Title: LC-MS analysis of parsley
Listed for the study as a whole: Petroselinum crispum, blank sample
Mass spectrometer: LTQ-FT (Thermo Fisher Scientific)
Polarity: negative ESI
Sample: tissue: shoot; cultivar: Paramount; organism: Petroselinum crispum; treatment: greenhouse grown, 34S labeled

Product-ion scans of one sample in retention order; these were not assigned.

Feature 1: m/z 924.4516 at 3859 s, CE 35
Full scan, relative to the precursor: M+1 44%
> 291.2234 4
> 307.1673 7
> 308.2442 9
> 325.1935 46
> 543.3165 16
> 544.3469 4
> 561.2531 10
> 587.2944 7
> 648.3382 3
> 674.3051 4
> 692.3321 7
> 793.4162 11
> 805.5732 3
> 819.4162 58
> 837.4320 100
> 863.4279 10
> 880.3698 23
> 906.3926 81

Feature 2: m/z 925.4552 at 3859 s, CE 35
> 307.1962 8
> 308.1765 11
> 325.1750 45
> 326.2332 18
> 543.3391 15
> 544.3613 15
> 561.2338 9
> 562.3439 10
> 793.5129 7
> 794.5222 9
> 819.2944 41
> 820.3585 66
> 837.3649 67
> 838.3803 100
> 880.4415 17
> 881.4185 18
> 906.4373 57
> 907.4507 78

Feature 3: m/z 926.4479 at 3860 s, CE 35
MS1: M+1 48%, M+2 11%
> 310.2309 5
> 327.2225 24
> 328.2166 16
> 329.2927 6
> 545.4073 9
> 546.2874 10
> 547.3200 8
> 565.3633 8
> 797.2827 8
> 822.3713 15
> 823.4328 54
> 840.5731 23
> 841.4868 100
> 867.5084 9
> 883.7755 10
> 884.4799 23
> 909.6341 13
> 910.3437 78

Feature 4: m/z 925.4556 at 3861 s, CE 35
> 307.2599 7
> 308.2491 9
> 325.1722 43
> 326.2680 18
> 543.3376 16
> 544.2129 16
> 561.2775 9
> 562.3766 5
> 794.5784 12
> 819.4271 22
> 820.4138 62
> 837.3757 43
> 838.4056 100
> 864.4301 8
> 880.3884 9
> 881.4418 26
> 906.5356 45
> 907.3829 75

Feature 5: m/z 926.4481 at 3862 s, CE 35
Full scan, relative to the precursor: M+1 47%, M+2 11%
> 310.2445 10
> 327.1754 21
> 328.1873 22
> 329.3097 5
> 545.3282 8
> 546.2635 13
> 547.2972 6
> 797.4203 7
> 822.3853 15
> 823.3626 58
> 839.4819 6
> 840.3478 16
> 841.4154 100
> 867.5066 9
> 883.7245 7
> 884.4431 22
> 909.4052 14
> 910.3912 76

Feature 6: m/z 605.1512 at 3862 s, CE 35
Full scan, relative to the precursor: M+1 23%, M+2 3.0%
> 269.0428 100
> 311.2195 4
> 443.1778 6
> 455.2277 5
> 473.1754 43
> 545.1899 35
> 563.1757 74
> 587.3378 1

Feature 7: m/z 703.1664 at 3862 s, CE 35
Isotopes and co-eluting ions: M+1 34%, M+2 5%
> 451.2617 3
> 452.1780 6
> 616.3024 4
> 617.6694 5
> 618.3632 3
> 641.0408 1
> 658.9786 40
> 660.0605 100
> 660.7019 1
> 681.7628 1
> 685.5696 1

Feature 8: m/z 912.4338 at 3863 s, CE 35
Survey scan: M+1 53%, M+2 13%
> 460.2417 11
> 478.3232 3
> 547.0895 1
> 565.1467 3
> 710.2637 4
> 781.5388 1
> 797.3585 100
> 825.4709 8
> 833.7797 1
> 868.3669 10
> 894.3354 2

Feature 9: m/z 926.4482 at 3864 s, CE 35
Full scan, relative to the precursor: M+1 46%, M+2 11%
> 309.3644 6
> 310.3119 8
> 327.2183 35
> 328.2637 19
> 329.2812 8
> 546.3666 9
> 547.3757 12
> 564.3810 7
> 565.3424 7
> 797.4791 11
> 822.6503 22
> 823.5193 77
> 840.9331 58
> 841.5759 85
> 867.4256 17
> 883.9059 9
> 884.5402 26
> 910.3450 100

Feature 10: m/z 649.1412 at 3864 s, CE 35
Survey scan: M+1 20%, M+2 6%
> 577.0747 1
> 586.1020 1
> 587.4660 1
> 589.2203 2
> 596.5806 2
> 602.5035 2
> 605.2503 100
> 607.1358 2
> 612.1591 2
> 613.4992 1
> 618.5880 2
> 630.1752 6
> 631.3963 2

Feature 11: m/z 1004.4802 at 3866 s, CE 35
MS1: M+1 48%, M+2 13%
> 290.1654 5
> 306.2849 3
> 308.1941 100
> 309.3497 65
> 310.2799 13
> 588.5616 3
> 751.4384 4
> 812.6571 9
> 817.1912 3
> 883.5511 4
> 919.4143 7
> 944.7456 8
> 946.7863 8
> 986.0024 29
> 988.4222 37

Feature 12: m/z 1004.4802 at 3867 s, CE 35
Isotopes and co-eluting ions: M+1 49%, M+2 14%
> 290.1560 4
> 306.1524 25
> 307.3656 15
> 308.1593 100
> 942.1692 15
> 985.5225 10
> 986.3561 23

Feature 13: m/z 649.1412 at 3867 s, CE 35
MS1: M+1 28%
> 595.1121 1
> 603.0788 1
> 605.2771 100
> 607.0814 1
> 612.2519 2
> 613.1695 1
> 630.2170 5
> 631.3052 5

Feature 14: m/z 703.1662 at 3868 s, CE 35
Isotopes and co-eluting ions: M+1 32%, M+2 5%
> 451.2464 4
> 452.2141 3
> 616.4111 3
> 617.4337 2
> 618.1558 3
> 657.6953 2
> 659.1131 57
> 660.1351 100
> 686.2056 1

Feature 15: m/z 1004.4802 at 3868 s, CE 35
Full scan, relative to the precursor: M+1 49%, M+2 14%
> 290.2867 4
> 308.1342 100
> 309.2206 83
> 310.1361 24
> 657.6677 4
> 722.5633 7
> 814.0775 4
> 877.6667 5
> 928.0931 3
> 944.8444 7
> 948.4775 6
> 959.2917 4
> 962.2286 9
> 970.4771 2
> 985.9307 25
> 986.9773 13
> 987.7720 3
> 988.5996 11

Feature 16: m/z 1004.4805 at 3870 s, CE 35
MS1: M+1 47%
> 290.1802 3
> 306.0468 13
> 307.1075 10
> 308.1562 100
> 536.2388 1
> 695.2938 2
> 924.7589 1
> 942.3604 14
> 959.6353 1
> 970.1964 2
> 985.8611 14
> 986.6769 8

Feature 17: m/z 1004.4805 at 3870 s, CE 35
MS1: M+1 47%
> 290.2415 4
> 306.0443 3
> 308.1065 100
> 309.1453 11
> 587.0044 1
> 703.6877 2
> 876.3816 4
> 907.4705 2
> 927.3918 2
> 943.5645 16
> 945.4567 1
> 961.1362 1
> 985.9851 7
> 987.2413 18

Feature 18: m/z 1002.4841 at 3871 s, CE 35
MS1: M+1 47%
> 288.1059 8
> 306.1675 100
> 531.3108 1
> 699.2045 1
> 703.7759 2
> 940.4923 5
> 958.0836 4
> 970.4132 2
> 984.4421 15

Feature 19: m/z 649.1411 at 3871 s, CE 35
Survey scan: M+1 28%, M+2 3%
> 525.8893 1
> 588.4775 1
> 595.4409 3
> 602.3453 1
> 603.4783 1
> 605.1754 100
> 613.2722 2
> 616.1020 2
> 617.3582 1
> 630.3112 3
> 631.2175 4

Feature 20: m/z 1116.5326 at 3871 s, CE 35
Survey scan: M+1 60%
> 327.2543 17
> 707.2941 20
> 725.3271 12
> 751.3729 10
> 838.3394 6
> 856.2504 8
> 968.3320 6
> 984.8512 6
> 985.5088 11
> 995.4961 8
> 1010.7883 39
> 1011.4850 73
> 1028.7684 57
> 1029.6136 97
> 1055.5977 16
> 1072.4713 34
> 1097.6372 53
> 1098.5244 100

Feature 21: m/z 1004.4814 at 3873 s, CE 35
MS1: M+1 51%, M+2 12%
> 289.9233 2
> 306.1178 8
> 307.0793 4
> 308.1747 100
> 528.2045 1
> 763.8127 1
> 875.0170 1
> 942.4451 8
> 957.8076 1
> 960.9584 3
> 986.1887 24
> 986.8049 1

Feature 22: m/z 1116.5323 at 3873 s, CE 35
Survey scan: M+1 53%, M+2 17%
> 327.2707 12
> 706.4259 4
> 707.3912 11
> 708.2825 6
> 725.2662 5
> 751.1822 9
> 902.4135 4
> 985.3433 18
> 1010.5132 19
> 1011.4819 89
> 1028.4023 24
> 1029.4620 100
> 1054.5846 4
> 1055.4559 7
> 1071.4749 6
> 1072.5392 23
> 1097.6166 37
> 1098.4885 93

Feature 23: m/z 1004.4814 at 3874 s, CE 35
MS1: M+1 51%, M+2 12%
> 290.0537 6
> 291.0376 3
> 306.8456 10
> 308.1138 100
> 309.2007 21
> 581.1866 2
> 587.2573 3
> 644.7062 4
> 874.0398 3
> 884.2799 2
> 907.0155 2
> 915.7029 3
> 917.4147 6
> 926.9596 10
> 943.4366 6
> 961.3733 15
> 986.0754 21
> 987.3290 52

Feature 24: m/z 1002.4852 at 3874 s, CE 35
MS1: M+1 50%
> 279.3108 1
> 287.9966 5
> 306.1624 100
> 497.3445 1
> 587.2853 3
> 695.5138 3
> 746.3799 4
> 792.3029 1
> 837.5027 2
> 873.4226 1
> 915.5428 1
> 940.4800 9
> 946.5475 2
> 950.8921 3
> 966.1355 5
> 977.9524 5
> 984.4783 23

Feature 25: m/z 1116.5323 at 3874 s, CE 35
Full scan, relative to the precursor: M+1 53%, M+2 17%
> 327.1879 28
> 415.4181 5
> 707.3947 14
> 708.3696 11
> 725.4777 7
> 752.3185 9
> 838.3824 6
> 985.2971 5
> 986.4781 12
> 1011.5759 35
> 1012.5464 66
> 1029.5193 42
> 1030.5596 100
> 1055.8218 6
> 1072.3245 11
> 1073.4338 27
> 1098.4176 27
> 1099.3979 82

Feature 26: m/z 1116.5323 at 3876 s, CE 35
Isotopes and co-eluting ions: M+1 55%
> 327.3105 9
> 706.5690 5
> 707.5002 11
> 708.2030 6
> 725.4094 5
> 751.3871 7
> 838.2191 6
> 856.3741 4
> 985.4089 18
> 1010.6946 16
> 1011.5100 84
> 1028.4492 23
> 1029.4093 100
> 1055.4354 9
> 1071.6329 6
> 1072.4750 31
> 1097.7338 31
> 1098.4550 76

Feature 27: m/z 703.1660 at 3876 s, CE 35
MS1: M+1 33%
> 515.1849 1
> 619.3245 2
> 659.2921 1
> 660.2283 5
> 661.1945 100
> 687.2916 2

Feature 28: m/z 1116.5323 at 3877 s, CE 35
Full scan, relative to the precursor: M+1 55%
> 327.3774 7
> 707.3696 4
> 708.4443 7
> 725.2640 4
> 726.3417 4
> 751.4863 3
> 838.4492 4
> 969.6278 5
> 986.5010 17
> 1011.4165 19
> 1012.4420 64
> 1029.2975 25
> 1030.5198 80
> 1056.5496 10
> 1072.6071 3
> 1073.4421 31
> 1098.4397 20
> 1099.4652 100

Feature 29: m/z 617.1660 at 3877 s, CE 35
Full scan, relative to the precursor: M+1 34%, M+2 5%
> 211.2264 1
> 217.0764 2
> 289.1030 6
> 409.1458 100
> 423.3186 3
> 453.1779 15
> 471.2021 5
> 555.2405 1
> 556.6514 1
> 571.3793 1
> 573.2161 60
> 575.1256 1
> 599.3779 3
> 601.8005 1

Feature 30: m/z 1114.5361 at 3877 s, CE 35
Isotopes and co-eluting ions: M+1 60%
> 325.2466 12
> 705.3406 18
> 723.3372 4
> 749.4073 7
> 810.3995 4
> 836.2982 5
> 854.3854 4
> 952.4480 4
> 966.3845 5
> 983.3429 15
> 1009.3762 61
> 1010.2517 5
> 1026.1777 3
> 1027.5272 86
> 1053.5483 9
> 1070.5142 18
> 1096.3843 100
> 1097.4076 5

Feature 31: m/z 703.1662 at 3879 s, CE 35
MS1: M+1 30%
> 451.1151 8
> 615.3765 2
> 617.1628 4
> 659.0757 100

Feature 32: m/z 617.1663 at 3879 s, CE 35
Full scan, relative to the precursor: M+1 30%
> 211.2272 2
> 217.0528 2
> 289.1683 4
> 409.2654 100
> 423.4664 1
> 453.2550 15
> 471.2881 4
> 554.8754 1
> 572.6159 3
> 573.2872 54
> 598.7892 1
> 599.5440 1

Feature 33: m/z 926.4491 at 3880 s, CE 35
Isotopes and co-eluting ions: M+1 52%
> 291.2609 4
> 310.3224 3
> 326.1462 3
> 327.1833 35
> 353.1914 3
> 545.2121 17
> 563.3870 12
> 589.1392 9
> 676.2075 5
> 694.2516 4
> 764.4726 4
> 778.2469 4
> 795.3994 6
> 821.3983 46
> 839.3867 100
> 865.4174 7
> 882.3442 22
> 908.4169 63

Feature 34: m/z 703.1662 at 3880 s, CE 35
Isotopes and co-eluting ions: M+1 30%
> 515.2167 4
> 619.2047 6
> 659.2310 2
> 660.5626 14
> 661.2375 100
> 673.5665 1
> 687.2018 2

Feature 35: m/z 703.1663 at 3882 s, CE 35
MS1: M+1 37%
> 451.2149 6
> 615.1645 2
> 617.1927 4
> 659.0791 100

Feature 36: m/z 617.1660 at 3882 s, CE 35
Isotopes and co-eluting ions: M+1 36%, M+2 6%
> 211.0641 3
> 214.9860 1
> 217.1138 1
> 289.0904 3
> 409.2275 100
> 423.4454 2
> 427.2245 2
> 453.2559 14
> 471.0655 7
> 571.3586 2
> 573.2613 45
> 599.2745 1

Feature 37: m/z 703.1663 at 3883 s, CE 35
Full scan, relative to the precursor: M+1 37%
> 451.2532 1
> 515.1426 1
> 619.1559 2
> 658.8508 1
> 659.5775 3
> 660.4495 6
> 661.2072 100

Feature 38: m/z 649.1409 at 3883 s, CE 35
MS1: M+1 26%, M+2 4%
> 283.9797 2
> 471.2853 2
> 472.5757 2
> 508.3542 4
> 520.1974 2
> 532.3964 2
> 552.3444 2
> 561.3134 2
> 570.5914 2
> 581.4269 2
> 588.9352 2
> 603.5743 1
> 604.4924 5
> 606.1974 100
> 613.5757 2
> 631.6446 2
> 632.6458 6
> 636.4763 2

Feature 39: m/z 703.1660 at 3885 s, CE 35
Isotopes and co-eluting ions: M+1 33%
> 451.2263 8
> 615.2545 2
> 617.3083 3
> 659.1143 100

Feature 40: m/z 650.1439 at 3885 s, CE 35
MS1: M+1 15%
> 386.2321 5
> 474.3192 6
> 511.1592 4
> 516.5795 3
> 543.9272 5
> 546.4043 3
> 566.1726 4
> 572.3943 2
> 602.3201 4
> 603.4691 7
> 604.6362 11
> 606.2181 100
> 614.3973 3
> 628.4588 3
> 631.1458 10
> 632.6586 7
> 636.2409 4
> 640.8629 3

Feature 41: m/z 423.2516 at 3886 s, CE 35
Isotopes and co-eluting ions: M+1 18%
> 166.8905 1
> 185.0094 2
> 255.2333 100

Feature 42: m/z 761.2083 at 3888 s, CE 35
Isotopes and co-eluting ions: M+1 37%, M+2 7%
> 409.2980 13
> 427.2198 42
> 451.1387 6
> 453.1867 4
> 469.1943 14
> 471.1975 5
> 473.1502 9
> 509.1806 4
> 571.2124 40
> 573.1612 55
> 615.2781 100
> 617.0932 31
> 621.3707 17
> 655.3381 21
> 659.2440 3
> 699.2502 8
> 717.2183 12
> 743.3419 10

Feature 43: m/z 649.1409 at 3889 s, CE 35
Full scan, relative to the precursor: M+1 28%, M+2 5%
> 255.1383 2
> 313.0170 4
> 394.4233 3
> 545.1755 3
> 547.0045 2
> 560.0342 3
> 564.2228 3
> 570.5474 2
> 589.4642 2
> 590.6475 2
> 595.4470 3
> 603.5517 7
> 604.2544 5
> 605.1757 8
> 606.3190 100
> 614.4670 6
> 631.4066 2
> 636.1777 2

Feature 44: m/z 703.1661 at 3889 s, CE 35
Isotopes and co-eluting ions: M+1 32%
> 451.1072 5
> 452.2666 4
> 616.3104 3
> 617.9153 4
> 618.6346 2
> 657.5983 3
> 659.0489 20
> 660.1803 100
> 686.4981 2

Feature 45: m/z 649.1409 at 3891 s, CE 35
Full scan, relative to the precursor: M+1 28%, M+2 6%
> 588.1178 2
> 602.3786 2
> 603.3987 2
> 605.2446 100
> 616.2144 1
> 630.2999 3
> 631.3404 3

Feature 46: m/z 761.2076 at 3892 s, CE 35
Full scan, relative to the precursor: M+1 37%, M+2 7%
> 409.1883 14
> 427.1715 49
> 451.2159 8
> 453.1575 4
> 469.2471 13
> 471.1616 7
> 473.1949 4
> 509.3079 11
> 571.1354 50
> 573.1927 54
> 615.2038 100
> 617.1470 29
> 621.4691 9
> 655.1798 22
> 659.0480 4
> 699.0239 7
> 716.7980 8
> 717.4305 7

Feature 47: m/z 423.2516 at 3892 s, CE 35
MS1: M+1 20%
> 167.1071 1
> 185.1174 1
> 255.3032 100
> 405.1205 1

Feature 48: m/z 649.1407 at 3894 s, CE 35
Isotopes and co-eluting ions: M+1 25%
> 602.1160 2
> 603.6299 1
> 604.5630 5
> 605.1821 100
> 607.3718 1
> 626.3952 1
> 630.1824 2
> 631.4360 1

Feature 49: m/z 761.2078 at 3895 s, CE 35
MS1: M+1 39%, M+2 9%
> 409.2466 8
> 427.2521 53
> 451.1932 8
> 453.1686 6
> 469.2255 11
> 471.1058 6
> 494.9620 4
> 509.1439 11
> 571.1968 55
> 573.2170 60
> 615.0972 100
> 617.1395 36
> 621.5287 4
> 655.2137 25
> 659.1800 7
> 699.0884 6
> 717.2368 14
> 743.5349 5

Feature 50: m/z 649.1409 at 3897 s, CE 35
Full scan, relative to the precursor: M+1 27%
> 588.0325 2
> 605.2545 100
> 629.8796 1
> 630.9451 3

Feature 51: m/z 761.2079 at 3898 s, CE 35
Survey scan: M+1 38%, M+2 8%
> 410.0198 14
> 427.3804 19
> 428.3608 18
> 451.2355 7
> 470.1719 9
> 510.3742 12
> 571.0737 32
> 572.1937 59
> 573.4617 18
> 574.3051 71
> 615.1371 31
> 616.2377 100
> 618.2112 29
> 621.4830 13
> 656.4290 22
> 715.6266 7
> 717.8958 20
> 743.1386 10

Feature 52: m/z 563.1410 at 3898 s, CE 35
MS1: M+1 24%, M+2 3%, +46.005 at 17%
> 269.1117 100
> 311.1526 2
> 413.2590 2
> 431.2330 20
> 443.1797 3
> 516.3628 2

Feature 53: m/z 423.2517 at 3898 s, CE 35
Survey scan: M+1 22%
> 166.9007 1
> 255.2173 100

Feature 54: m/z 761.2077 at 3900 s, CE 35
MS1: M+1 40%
> 410.2469 13
> 427.1463 39
> 428.1232 37
> 470.2300 10
> 510.4136 18
> 571.1570 41
> 572.1331 51
> 573.1831 31
> 574.3133 91
> 615.2727 35
> 616.1780 100
> 617.0216 9
> 618.1105 46
> 656.0505 43
> 700.1816 9
> 716.7365 10
> 718.0750 33
> 743.4771 11

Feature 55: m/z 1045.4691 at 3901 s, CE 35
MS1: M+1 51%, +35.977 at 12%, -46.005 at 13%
> 713.3710 34
> 830.4314 13
> 852.9640 100
> 915.1400 19
> 1000.9948 64
> 1009.6161 15
> 1027.5364 30

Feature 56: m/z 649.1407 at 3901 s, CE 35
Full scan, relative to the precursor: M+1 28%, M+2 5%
> 191.0693 7
> 285.1005 7
> 295.3096 7
> 301.2576 10
> 337.2083 10
> 431.1682 11
> 516.9072 14
> 543.3818 16
> 571.4778 9
> 577.2375 7
> 604.0823 18
> 605.3168 19
> 606.6061 8
> 607.3522 100
> 631.2537 7
> 633.0737 25
> 633.7580 12
> 637.2416 10

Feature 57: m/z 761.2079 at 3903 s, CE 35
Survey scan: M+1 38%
> 409.2471 12
> 427.2089 32
> 428.2798 49
> 452.2899 12
> 469.2112 13
> 510.3078 13
> 571.4283 35
> 572.2770 43
> 573.2215 20
> 574.1883 82
> 615.3194 48
> 616.1616 100
> 617.1035 15
> 618.2034 47
> 656.2753 32
> 660.1231 10
> 718.0104 20
> 743.8364 23

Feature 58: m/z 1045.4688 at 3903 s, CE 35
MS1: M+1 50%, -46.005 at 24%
> 687.0013 17
> 696.9697 60
> 760.4561 17
> 790.4637 20
> 851.2891 14
> 863.1444 17
> 917.2155 14
> 927.2235 100
> 969.4453 44
> 1027.6038 48

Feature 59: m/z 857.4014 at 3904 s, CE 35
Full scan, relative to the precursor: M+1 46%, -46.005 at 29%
> 296.9326 9
> 375.4599 8
> 413.0637 12
> 415.2161 63
> 519.9847 9
> 576.4382 10
> 577.4394 100
> 579.1606 32
> 587.3484 11
> 596.4091 15
> 627.5041 14
> 635.5026 12
> 725.1105 12
> 738.9744 9
> 770.5089 9
> 771.1500 12
> 813.3489 8
> 824.9183 7

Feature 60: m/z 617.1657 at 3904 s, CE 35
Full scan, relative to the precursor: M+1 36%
> 211.1811 4
> 227.0699 1
> 289.2075 3
> 409.1818 100
> 423.3683 2
> 427.1450 2
> 437.4365 1
> 453.2290 10
> 471.1415 6
> 497.0324 2
> 555.3508 3
> 557.1897 2
> 570.2195 2
> 573.3410 57
> 579.2426 2
> 581.0074 1
> 590.1475 1
> 599.0522 6

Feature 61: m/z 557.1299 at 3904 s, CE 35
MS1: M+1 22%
> 359.3452 1
> 368.0065 1
> 417.2995 2
> 440.8206 1
> 469.3158 1
> 471.1783 2
> 494.3680 1
> 499.0589 1
> 511.2932 3
> 513.1786 100
> 520.4671 2
> 538.9182 3

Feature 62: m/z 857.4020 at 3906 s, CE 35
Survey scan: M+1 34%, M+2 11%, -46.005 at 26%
> 241.0265 25
> 279.2045 100
> 281.2135 8
> 415.3397 18
> 531.1618 10
> 576.3843 9
> 577.3198 29
> 578.2319 13
> 587.2878 14
> 595.3240 14
> 605.2523 12
> 713.7925 8
> 739.0049 13
> 766.8677 12
> 770.9831 8
> 790.4096 8
> 811.7393 15
> 813.1811 57

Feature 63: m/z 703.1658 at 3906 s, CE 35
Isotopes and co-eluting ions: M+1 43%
> 451.2560 7
> 495.2369 1
> 615.2681 4
> 617.1292 4
> 657.3259 1
> 659.0693 100
> 659.7075 1
> 681.5241 1

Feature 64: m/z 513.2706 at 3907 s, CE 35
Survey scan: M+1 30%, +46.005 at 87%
> 149.0551 4
> 160.8580 4
> 162.9812 44
> 191.0273 18
> 221.1598 5
> 250.9622 7
> 287.2772 5
> 293.1760 7
> 324.9788 9
> 349.2001 100
> 367.0178 8
> 377.1190 8
> 395.4548 4
> 425.3273 3
> 445.4489 4
> 467.3135 25
> 469.2567 36
> 495.5011 7

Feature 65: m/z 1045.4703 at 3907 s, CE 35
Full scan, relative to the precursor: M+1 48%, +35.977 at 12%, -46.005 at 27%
> 499.2303 26
> 691.4692 63
> 727.1143 54
> 751.3696 100
> 791.3027 36
> 801.3773 38
> 835.1479 71
> 864.9667 78
> 883.3624 34
> 952.2473 82
> 958.6688 46
> 969.5876 44
> 1001.3146 61
> 1015.7064 54
> 1019.6326 33
> 1026.6384 33
> 1027.4962 67
> 1028.4546 34

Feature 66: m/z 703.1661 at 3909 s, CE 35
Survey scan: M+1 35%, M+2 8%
> 451.1901 7
> 615.2298 4
> 617.1345 5
> 659.0453 100

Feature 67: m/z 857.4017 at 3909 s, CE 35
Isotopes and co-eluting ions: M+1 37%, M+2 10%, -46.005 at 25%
> 277.2437 12
> 279.1829 100
> 415.2952 50
> 457.1795 12
> 513.5033 12
> 576.2191 9
> 577.3752 53
> 578.4715 9
> 595.1754 11
> 605.4971 13
> 702.7157 8
> 709.4917 15
> 770.4157 14
> 778.5102 9
> 811.4842 30
> 813.4025 24
> 815.5526 9
> 839.6210 15

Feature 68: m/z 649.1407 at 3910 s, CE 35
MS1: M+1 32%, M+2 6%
> 183.1610 2
> 211.8838 2
> 313.2282 4
> 319.1465 4
> 439.4046 2
> 467.5142 2
> 506.1953 2
> 569.4448 5
> 595.5164 2
> 603.6194 4
> 604.3608 3
> 605.5726 18
> 606.3082 100
> 607.2296 3
> 614.3336 6
> 627.5341 12
> 631.3387 5
> 632.2909 4

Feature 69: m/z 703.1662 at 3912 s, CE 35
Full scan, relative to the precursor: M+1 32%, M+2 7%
> 451.1708 6
> 615.2819 3
> 617.0140 4
> 659.1619 100

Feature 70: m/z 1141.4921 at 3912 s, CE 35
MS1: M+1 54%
> 808.4599 20
> 834.7699 2
> 850.5237 3
> 866.4727 2
> 868.2928 100
> 952.5835 4
> 955.5052 3
> 1011.6731 4
> 1012.4462 27
> 1048.2974 5
> 1062.4047 2
> 1063.4854 6
> 1079.4974 3
> 1080.7107 2
> 1081.5085 21
> 1122.7039 10
> 1123.4312 73
> 1124.4913 2

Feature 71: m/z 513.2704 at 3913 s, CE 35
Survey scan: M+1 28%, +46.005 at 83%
> 163.0236 59
> 191.0909 10
> 202.0962 5
> 221.2791 6
> 270.0784 4
> 291.1347 4
> 293.2746 9
> 325.1385 7
> 341.1041 6
> 349.0854 100
> 367.0906 4
> 425.2189 11
> 441.3318 4
> 450.0821 5
> 467.2736 18
> 469.1566 38
> 477.1482 7
> 479.4858 4

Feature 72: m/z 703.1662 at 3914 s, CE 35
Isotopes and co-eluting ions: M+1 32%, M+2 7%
> 451.2469 2
> 452.2944 6
> 616.0150 3
> 617.0958 2
> 618.0710 3
> 659.2526 49
> 660.2083 100
> 685.8817 1

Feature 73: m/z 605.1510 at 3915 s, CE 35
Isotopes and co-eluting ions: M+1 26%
> 269.0701 100
> 311.1041 6
> 443.1195 7
> 455.2799 3
> 473.1667 32
> 545.1840 32
> 563.2433 80
> 586.8030 1

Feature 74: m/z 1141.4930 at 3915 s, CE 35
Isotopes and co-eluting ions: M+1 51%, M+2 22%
> 808.3776 21
> 834.7708 2
> 850.3820 3
> 866.7070 2
> 868.3499 100
> 952.4730 3
> 1012.3528 31
> 1048.3337 9
> 1062.6782 3
> 1063.5994 5
> 1078.9370 2
> 1079.6300 3
> 1080.6088 4
> 1081.4639 21
> 1096.2944 2
> 1097.5210 3
> 1122.4539 7
> 1123.3751 65
